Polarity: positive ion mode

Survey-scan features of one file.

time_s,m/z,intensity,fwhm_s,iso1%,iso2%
996,578.561,1.4e2,16,-,-
996,550.525,1.3e2,4,-,-
996,571.473,1.2e2,20,-,-
997,454.385,1.6e2,20,-,-
997,617.479,1.5e2,6,-,-
997,586.487,1.4e2,8,-,-
997,578.568,1.3e2,4,-,-
997,391.296,1.2e2,24,-,-
998,568.485,3.5e2,6,49,-
999,529.417,2.1e2,4,-,-
999,573.450,2.0e2,9,-,-
999,396.339,1.5e2,19,-,-
1000,524.470,3.2e2,5,48,-
1000,538.499,2.0e2,3,-,-
1000,441.364,1.6e2,19,-,-
1001,485.388,2.1e2,13,34,-
1001,480.432,1.9e2,9,-,-
1001,494.451,1.4e2,4,-,-
1001,335.281,1.2e2,136,-,-
1001,414.278,1.9e2,5,-,-
1001,606.584,1.4e2,5,-,-
1001,600.501,1.3e2,7,-,-
1002,391.280,1.9e3,4,-,-
1002,392.289,7.3e2,4,-,-
1002,413.268,6.4e2,4,30,-
1002,149.023,5.5e2,4,10,-
1002,803.553,3.6e2,4,55,22
1002,279.160,3.0e2,4,24,-
1002,167.035,1.6e2,4,-,-
1002,429.245,1.5e2,4,-,-
1003,393.303,3.0e2,6,-,-
1003,536.515,1.3e2,11,-,-
1003,482.415,1.4e2,9,-,-
1003,447.349,1.2e2,6,-,-
1003,783.583,1.1e2,4,-,-
1004,371.312,3.1e2,5,-,-
1004,562.524,1.3e2,13,-,-
1005,612.517,1.6e2,8,-,-
1005,573.468,1.4e2,14,-,-
1005,538.528,1.3e2,5,-,-
1005,656.558,1.3e2,10,-,-
1005,564.541,1.3e2,5,-,-
1005,548.506,1.1e2,8,-,-
1005,572.464,1.6e2,9,-,-
1006,556.455,1.3e2,8,-,-
1007,610.189,1.4e3,8,61,48
1007,626.205,1.3e2,8,-,-
1008,624.207,2.6e2,8,-,-
1008,658.526,1.5e2,12,-,-
1009,606.594,1.5e2,28,-,-
1009,580.578,1.4e2,23,-,-
1009,602.550,1.2e2,12,-,-
1009,594.602,1.5e2,3,-,-
1009,557.460,1.2e2,17,-,-
1010,413.274,1.4e2,13,-,-
1010,604.575,1.4e2,11,-,-
1010,498.404,1.4e2,43,-,-
1010,468.390,1.4e2,5,-,-
1010,556.459,1.3e2,11,-,-
1011,659.538,1.2e2,5,-,-
1011,548.514,1.1e2,3,-,-
1012,614.506,2.2e2,14,-,-
1012,396.340,1.5e2,4,41,-
1012,357.265,1.4e2,23,-,-
1012,498.401,1.3e2,10,-,-
1012,628.543,1.1e2,8,-,-
1012,612.523,1.3e2,16,-,-
1013,496.455,1.2e2,5,-,-
1013,440.364,2.4e2,68,46,-
1013,608.602,1.3e2,11,-,-
1014,592.571,1.5e2,5,-,-
1014,468.401,1.3e2,5,-,-
1014,494.455,1.1e2,7,-,-
1014,524.493,1.6e2,5,-,-
1015,552.541,1.4e2,20,-,-
1016,590.560,1.4e2,30,-,-
1016,612.192,1.3e2,11,-,-
1016,424.371,1.2e2,12,-,-
1017,536.169,1.2e3,6,55,44
1017,498.412,1.4e2,5,-,-
1017,615.510,1.3e2,12,-,-
1017,357.263,1.2e2,5,-,-
1017,549.497,1.2e2,7,-,-
1019,658.523,1.9e2,9,-,-
1019,764.539,4.9e2,3,50,-
1019,769.493,2.4e2,3,57,-
1020,700.584,1.2e2,7,-,-
1020,618.580,1.3e2,6,-,-
1021,703.229,1.5e2,4,-,-
1021,489.379,1.4e2,6,-,-
1021,704.216,1.1e2,3,50,-
1022,572.458,1.9e2,5,-,-
1022,617.514,1.3e2,5,-,-
1022,594.592,1.7e2,13,-,-
1022,560.510,1.3e2,32,-,-
1022,540.452,1.2e2,9,-,-
1022,547.497,1.1e2,6,-,-
1023,612.529,1.5e2,5,-,-
1023,596.612,1.3e2,25,-,-
1023,527.443,1.2e2,3,-,-
1023,339.343,1.5e3,4,-,-
1023,675.682,1.2e3,3,49,16
1023,338.789,4.3e2,3,-,-
1023,338.873,3.1e2,3,-,-
1023,228.196,2.7e2,4,-,-
1023,321.317,2.1e2,4,-,-
1023,614.508,2.1e2,4,64,-
1023,524.497,1.8e2,7,-,-
1023,557.463,1.4e2,10,-,-
1023,522.500,1.4e2,7,-,-
1023,508.469,1.3e2,6,-,-
1024,340.358,2.6e2,4,-,-
1024,482.421,2.0e2,23,-,-
1024,543.453,1.3e2,46,-,-
1024,576.545,1.7e2,18,-,-
1024,468.405,1.6e2,6,-,-
1024,556.450,1.3e2,7,-,-
1024,494.453,1.3e2,17,-,-
1024,461.381,1.2e2,24,-,-
1025,440.365,2.6e2,25,-,-
1025,526.436,1.9e2,44,-,-
1025,566.562,1.8e2,97,-,-
1025,586.498,1.7e2,5,-,-
1025,548.507,1.6e2,21,-,-
1025,632.600,1.3e2,4,-,-
1025,561.501,1.3e2,7,-,-
1025,646.616,1.3e2,19,-,-
1025,487.391,1.2e2,5,-,-
1025,630.592,1.2e2,13,-,-
1025,600.507,1.7e2,12,-,-
1025,609.573,1.3e2,5,-,-
1025,513.414,1.2e2,7,-,-
1026,484.389,2.9e2,66,-,-
1026,538.525,1.8e2,21,-,-
1026,634.619,1.7e2,14,-,-
1026,527.436,1.3e2,45,-,-
1026,506.457,1.1e2,22,-,-
1026,508.477,1.5e2,19,-,-
1026,552.546,1.5e2,4,51,-
1026,512.417,1.3e2,9,-,-
1026,531.444,1.3e2,6,-,-
1026,546.487,1.3e2,7,-,-
1026,585.485,1.2e2,5,-,-
1027,528.420,2.6e2,144,-,-
1027,536.507,1.7e2,18,-,-
1027,578.559,1.8e2,37,-,-
1027,702.550,1.4e2,23,-,-
1027,560.502,1.3e2,8,-,-
1028,542.439,1.7e2,66,-,-
1028,522.491,1.6e2,21,-,-
1028,684.584,1.3e2,11,-,-
1028,563.497,1.8e2,9,-,-
1028,552.534,1.8e2,5,-,-
1028,588.542,1.4e2,39,-,-
1028,459.358,1.2e2,8,-,-
1029,564.544,1.8e2,22,-,-
1029,580.577,1.7e2,22,-,-
1029,562.525,1.7e2,29,-,-
1029,700.583,1.2e2,3,-,-
1029,519.463,1.1e2,25,-,-
1029,454.385,2.3e2,22,-,-
1029,550.528,1.8e2,32,-,-
1029,620.606,1.8e2,18,-,-
1029,498.409,1.7e2,8,-,-
1029,396.338,1.6e2,37,-,-
1029,616.484,1.3e2,6,-,-
1029,603.530,1.2e2,6,-,-
1029,527.427,1.1e2,5,-,-
1029,523.486,1.1e2,5,-,-
1030,357.263,1.6e2,26,-,-
1030,576.536,1.6e2,7,-,-
1030,608.600,1.6e2,11,-,-
1030,531.434,1.5e2,4,-,-
1030,582.594,1.3e2,9,-,-
1030,558.484,1.2e2,8,-,-
1031,498.405,1.6e2,38,-,-
1031,571.474,1.6e2,42,-,-
1031,512.423,1.5e2,6,-,-
1031,505.441,1.2e2,13,-,-
1031,480.439,1.2e2,18,-,-
1031,570.471,2.2e2,79,-,-
1031,438.385,1.4e2,22,-,-
1031,424.368,1.3e2,22,-,-
1031,452.404,1.3e2,47,-,-
1031,546.495,1.2e2,10,-,-
1031,648.640,1.2e2,18,-,-
1032,519.454,1.2e2,9,-,-
1032,606.589,1.9e2,15,-,-
1032,534.496,1.3e2,4,-,-
1032,483.419,1.2e2,5,-,-
1032,465.411,1.1e2,20,-,-
1033,592.578,1.8e2,53,-,-
1033,606.597,1.6e2,13,-,-
1033,658.526,1.5e2,2,-,-
1033,591.539,1.3e2,4,-,-
1033,507.462,1.2e2,16,-,-
1033,590.554,1.5e2,9,-,-
1033,557.461,1.2e2,15,-,-
1034,410.355,1.9e2,40,-,-
1034,391.294,1.5e2,6,-,-
1034,656.561,1.4e2,3,-,-
1034,622.623,1.4e2,39,-,-
1034,536.512,1.5e2,7,-,-
1035,594.588,1.9e2,19,-,-
1035,600.514,1.5e2,6,-,-
1036,552.540,1.7e2,12,-,-
1036,604.574,1.6e2,47,-,-
1036,573.474,1.7e2,22,-,-
1036,594.593,1.4e2,5,-,-
1036,366.322,1.3e2,34,-,-
1036,684.593,1.2e2,6,-,-
1037,419.324,1.7e2,22,-,-
1037,574.521,1.3e2,7,-,-
1037,537.506,1.3e2,26,-,-
1037,646.616,1.3e2,8,-,-
1037,563.512,1.2e2,4,-,-
1037,670.589,1.2e2,13,-,-
1037,550.524,1.7e2,14,-,-
1037,520.479,1.3e2,19,-,-
1037,632.606,1.3e2,9,-,-
1037,554.557,1.3e2,8,-,-
1037,463.394,1.1e2,6,-,-
1038,468.409,1.7e2,8,-,-
1038,489.378,1.4e2,4,-,-
1038,568.580,1.1e2,19,-,-
1039,441.350,1.2e2,6,-,-
1039,523.496,1.1e2,12,-,-
1039,529.427,1.5e2,39,-,-
1039,580.570,1.5e2,4,-,-
1039,584.497,1.2e2,3,-,-
1039,391.292,1.2e2,10,-,-
1040,663.466,3.1e2,7,47,-
1040,750.531,2.5e2,6,76,25
1040,482.422,1.9e2,15,-,-
1040,747.554,1.1e2,4,-,-
1040,764.545,5.2e2,6,44,-
1040,694.505,2.7e2,7,55,-
1040,708.520,2.5e2,8,62,-
1040,702.556,1.3e2,10,-,-
1040,656.566,1.2e2,8,-,-
1041,763.527,5.1e2,7,-,-
1041,620.605,1.6e2,32,-,-
1041,590.562,1.6e2,10,-,-
1041,575.516,1.2e2,7,-,-
1042,614.504,1.9e2,9,63,-
1042,473.369,1.2e2,20,-,-
1042,459.352,1.1e2,17,-,-
1043,512.418,1.5e2,40,-,-
1043,520.474,1.2e2,5,-,-
1043,600.507,1.5e2,17,-,-
1043,496.461,1.4e2,3,-,-
1043,580.580,1.4e2,6,-,-
1043,560.503,1.3e2,5,-,-
1043,509.471,1.1e2,4,-,-
1044,440.364,2.5e2,26,-,-
1044,658.522,1.6e2,32,59,-
1044,552.545,1.7e2,6,40,-
1044,506.460,1.2e2,13,-,-
1044,543.449,1.2e2,13,-,-
1044,494.459,1.1e2,11,-,-
1045,536.511,1.5e2,22,-,-
1045,636.622,1.3e2,6,-,-
1045,534.493,1.4e2,2,-,-
1046,860.676,1.4e2,5,62,28
1046,483.419,1.2e2,10,-,-
1046,589.520,1.1e2,3,-,-
1046,564.541,1.8e2,30,-,-
1046,618.588,1.6e2,17,-,-
1046,548.511,1.4e2,20,-,-
1046,688.547,1.2e2,8,-,-
1047,498.400,1.4e2,4,-,-
1047,468.396,1.3e2,5,-,-
1047,688.562,1.3e2,5,-,-
1047,441.365,1.2e2,8,-,-
1047,461.382,1.1e2,12,-,-
1047,816.652,1.9e2,5,52,22
1047,606.585,1.8e2,15,-,-
1047,552.539,1.7e2,6,-,-
1047,576.542,1.6e2,25,-,-
1047,703.558,1.1e2,19,-,-
1048,758.230,2.1e2,16,73,67
1048,529.432,1.6e2,10,-,-
1048,602.549,1.3e2,6,-,-
1048,772.619,2.5e2,5,48,26
1048,628.547,1.2e2,10,-,-
1049,777.571,1.2e2,6,-,-
1049,590.561,1.5e2,12,53,-
1049,438.385,1.1e2,13,-,-
1050,526.430,1.5e2,4,-,-
1050,562.518,1.4e2,4,-,-
1050,632.607,1.4e2,8,-,-
1050,792.577,1.3e2,3,-,-
1050,793.573,1.1e2,3,-,-
1050,728.600,2.9e2,6,52,-
1050,699.226,1.8e2,8,-,-
1050,700.225,1.4e2,8,50,-
1050,535.485,1.4e2,4,-,-
1051,684.210,6.8e2,8,66,56
1051,684.574,3.2e2,4,53,-
1051,698.604,1.5e2,21,-,-
1051,650.652,1.2e2,9,40,-
1051,698.227,2.4e2,8,-,-
1051,586.495,1.6e2,24,-,-
1051,634.618,1.4e2,18,-,-
1052,686.593,1.4e2,4,-,-
1052,640.547,2.8e2,6,51,-
1052,620.612,1.7e2,9,-,-
1052,538.528,1.5e2,17,-,-
1052,615.512,1.4e2,7,-,-
1052,636.637,1.3e2,7,-,-
1052,689.537,1.2e2,9,-,-
1052,546.493,1.2e2,28,-,-
1053,572.467,1.9e2,3,-,-
1053,594.589,1.5e2,5,-,-
1053,549.507,1.3e2,7,-,-
1053,510.493,1.3e2,21,-,-
1053,642.566,1.2e2,24,-,-
1053,614.504,1.7e2,5,-,-
1053,507.455,1.2e2,19,-,-
1054,596.519,2.6e2,3,60,43
1054,684.582,1.7e2,3,-,-
1054,550.529,1.6e2,21,-,-
1054,578.558,1.6e2,12,-,-
1054,468.410,1.5e2,5,-,-
1054,597.513,1.5e2,16,-,-
1054,608.604,1.5e2,8,-,-
1054,485.389,1.3e2,24,-,-
1054,601.496,1.5e2,12,-,-
1054,561.503,1.2e2,5,-,-
1054,700.600,1.2e2,5,-,-
1055,564.548,1.7e2,4,-,-
1055,482.422,1.6e2,4,-,-
1055,549.498,1.2e2,3,-,-
1055,102.129,2.1e2,88,-,-
1055,557.459,1.8e2,10,-,-
1055,513.422,1.7e2,17,-,-
1055,522.493,1.7e2,37,-,-
1055,648.632,1.3e2,28,-,-
1055,588.534,1.3e2,5,-,-
1055,574.526,1.2e2,5,-,-
1056,469.393,1.5e2,6,-,-
1056,632.597,1.4e2,8,-,-
1056,146.982,3.6e2,15,-,-
1056,103.957,2.2e2,10,-,-
1056,602.545,1.5e2,2,-,-
1056,105.956,1.3e2,6,-,-
1056,273.169,1.3e2,23,-,-
1057,357.262,2.2e2,16,-,-
1057,401.290,2.3e2,90,29,-
1057,445.324,2.1e2,74,-,-
1057,487.378,1.2e2,4,-,-
1059,580.578,1.5e2,6,-,-
1059,487.385,1.4e2,43,-,-
1059,489.342,1.2e2,14,-,-
1059,604.570,1.5e2,8,-,-
1059,443.338,1.2e2,25,-,-
1060,776.241,1.7e2,5,70,56
1060,790.254,1.3e2,4,80,76
1060,537.509,1.2e2,14,-,-
1060,545.473,1.1e2,13,-,-
1061,602.554,1.5e2,8,-,-
1061,592.575,1.4e2,3,-,-
1061,646.620,1.3e2,26,56,-
1061,1162.358,1.3e2,11,-,-
1061,1160.360,1.3e2,10,-,-
1061,585.495,1.2e2,14,-,-
1061,501.409,1.2e2,11,-,-
1061,438.383,1.1e2,4,-,-
1062,614.514,2.0e2,8,-,-
1062,632.605,1.3e2,2,58,-
1062,587.491,1.3e2,5,-,-
1062,517.440,1.3e2,6,-,-
1062,452.398,1.2e2,4,-,-
1062,506.457,1.2e2,12,-,-
1062,684.587,1.2e2,4,-,-
1062,573.480,1.7e2,6,-,-
1062,566.554,1.6e2,11,-,-
1062,606.594,1.6e2,9,-,-
1062,556.461,1.4e2,6,-,-
1062,455.391,1.3e2,10,-,-
1062,588.534,1.3e2,8,-,-
1062,438.390,1.2e2,11,-,-
1062,495.458,1.1e2,4,-,-
1062,1146.340,1.1e2,18,107,101
1063,656.572,1.2e2,5,-,-
1063,524.508,1.4e2,22,-,-
1063,1161.357,1.3e2,11,-,-
1063,543.456,1.3e2,3,-,-
1063,560.510,1.3e2,30,-,-
1064,508.477,1.3e2,7,-,-
1064,396.334,1.2e2,6,-,-
1064,479.434,1.1e2,4,-,-
1064,572.467,2.0e2,11,-,-
1064,590.564,1.6e2,7,-,-
1064,562.527,1.5e2,17,-,-
1064,571.483,1.3e2,14,-,-
1064,503.419,1.3e2,7,-,-
1064,702.559,1.2e2,7,-,-
1064,547.491,1.2e2,20,-,-
1065,614.514,1.9e2,4,-,-
